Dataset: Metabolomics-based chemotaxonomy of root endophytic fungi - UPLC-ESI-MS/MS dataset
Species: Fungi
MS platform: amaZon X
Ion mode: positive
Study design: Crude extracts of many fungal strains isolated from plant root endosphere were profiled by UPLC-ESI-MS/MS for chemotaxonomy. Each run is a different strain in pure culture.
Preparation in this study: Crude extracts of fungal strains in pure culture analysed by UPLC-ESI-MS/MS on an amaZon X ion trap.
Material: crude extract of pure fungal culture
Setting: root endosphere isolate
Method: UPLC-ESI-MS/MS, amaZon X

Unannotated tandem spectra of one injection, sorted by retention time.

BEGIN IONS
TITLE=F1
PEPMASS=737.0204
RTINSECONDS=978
236.065 20
456.220 100
457.233 23
474.239 50
475.243 8
480.248 49
481.229 14
498.268 13
538.452 18
556.451 20
END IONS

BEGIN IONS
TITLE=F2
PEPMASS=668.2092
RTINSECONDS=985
586.391 100
587.359 40
588.431 10
END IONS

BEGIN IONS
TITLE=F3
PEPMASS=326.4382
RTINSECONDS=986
186.168 100
187.132 13
END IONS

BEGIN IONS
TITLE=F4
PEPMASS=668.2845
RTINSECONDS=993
331.009 10
419.038 16
456.265 11
474.242 13
492.242 17
495.169 11
586.392 59
587.365 100
588.474 13
666.608 18
END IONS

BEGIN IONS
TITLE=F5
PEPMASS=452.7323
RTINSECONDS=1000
172.157 6
184.069 4
298.241 3
310.218 30
311.153 3
312.242 100
313.217 13
368.741 3
406.991 3
432.366 3
END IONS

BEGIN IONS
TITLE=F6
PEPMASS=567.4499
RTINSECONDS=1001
284.079 29
312.039 45
342.220 36
394.148 41
507.317 35
521.369 54
533.175 100
534.191 27
547.330 29
549.272 44
END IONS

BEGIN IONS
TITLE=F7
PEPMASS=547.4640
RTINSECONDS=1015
291.116 6
337.210 9
349.039 5
369.084 13
434.871 5
463.022 6
515.268 100
516.271 35
529.304 6
530.262 5
END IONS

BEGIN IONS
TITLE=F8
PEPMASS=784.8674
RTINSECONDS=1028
502.190 24
577.504 25
659.400 45
698.553 27
703.455 56
722.458 57
778.560 100
778.778 24
779.573 95
780.409 31
END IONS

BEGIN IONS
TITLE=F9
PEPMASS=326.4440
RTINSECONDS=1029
157.990 4
184.116 5
185.084 6
186.143 100
187.215 13
198.803 5
282.115 10
END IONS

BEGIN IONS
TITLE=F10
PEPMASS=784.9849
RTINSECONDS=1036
597.296 42
598.406 53
643.732 30
647.334 37
702.425 28
721.458 32
722.505 70
738.589 28
778.608 70
779.521 100
END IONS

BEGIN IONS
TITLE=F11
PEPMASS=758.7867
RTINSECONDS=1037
502.190 5
559.314 3
576.348 21
577.514 14
601.485 4
732.907 3
737.510 4
738.587 100
739.514 40
740.547 11
END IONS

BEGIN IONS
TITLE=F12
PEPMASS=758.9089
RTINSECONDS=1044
502.213 4
576.435 32
577.588 9
578.404 5
618.484 4
673.972 4
737.501 5
738.589 100
739.602 53
740.574 15
END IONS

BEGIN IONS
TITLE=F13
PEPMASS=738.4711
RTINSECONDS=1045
259.120 23
276.110 59
474.257 14
538.433 43
539.441 18
556.510 15
558.455 100
559.543 29
560.513 30
576.513 22
END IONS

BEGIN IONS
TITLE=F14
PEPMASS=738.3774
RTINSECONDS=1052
259.027 32
276.079 67
480.300 30
538.515 43
539.418 30
556.439 40
558.493 100
559.510 35
560.472 31
576.430 31
END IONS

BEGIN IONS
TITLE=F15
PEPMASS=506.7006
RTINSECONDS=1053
141.865 4
182.897 6
266.022 14
268.167 100
269.119 11
270.317 4
339.920 6
341.982 8
402.897 4
445.137 4
END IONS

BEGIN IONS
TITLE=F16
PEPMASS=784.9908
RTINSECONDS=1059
502.193 94
521.335 57
522.295 100
525.115 49
574.897 49
582.147 51
668.368 44
703.522 62
704.866 59
767.835 45
END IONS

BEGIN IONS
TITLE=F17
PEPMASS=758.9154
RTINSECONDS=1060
470.960 5
500.178 5
576.515 28
577.228 7
655.273 5
738.248 16
738.566 100
739.534 62
740.628 26
741.577 9
END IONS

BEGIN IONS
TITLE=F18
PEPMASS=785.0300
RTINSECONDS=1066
445.022 37
496.991 35
518.178 37
685.428 36
700.711 62
724.484 47
740.118 41
744.147 38
764.904 84
773.741 100
END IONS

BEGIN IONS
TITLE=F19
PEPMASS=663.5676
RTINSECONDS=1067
334.022 19
495.140 51
496.114 15
551.226 100
552.352 43
607.327 96
607.985 12
608.413 23
617.022 12
639.900 14
END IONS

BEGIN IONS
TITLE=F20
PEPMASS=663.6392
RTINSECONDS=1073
495.166 47
496.163 39
550.962 29
551.225 100
552.217 41
581.183 19
607.300 77
608.278 48
608.519 14
647.255 16
END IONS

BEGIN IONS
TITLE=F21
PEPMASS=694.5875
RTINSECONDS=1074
310.006 21
334.050 23
336.020 67
336.937 20
409.967 100
433.025 23
595.866 22
612.709 42
648.333 62
656.462 21
END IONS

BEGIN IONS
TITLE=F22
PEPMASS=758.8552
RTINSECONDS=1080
469.897 28
512.053 16
664.866 29
686.584 18
696.947 17
710.800 27
721.586 29
738.494 100
739.537 50
741.054 46
END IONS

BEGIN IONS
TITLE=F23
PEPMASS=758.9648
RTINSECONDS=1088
478.303 75
644.898 94
697.461 55
711.991 100
718.711 89
719.596 55
722.178 86
723.016 79
738.553 90
739.523 80
END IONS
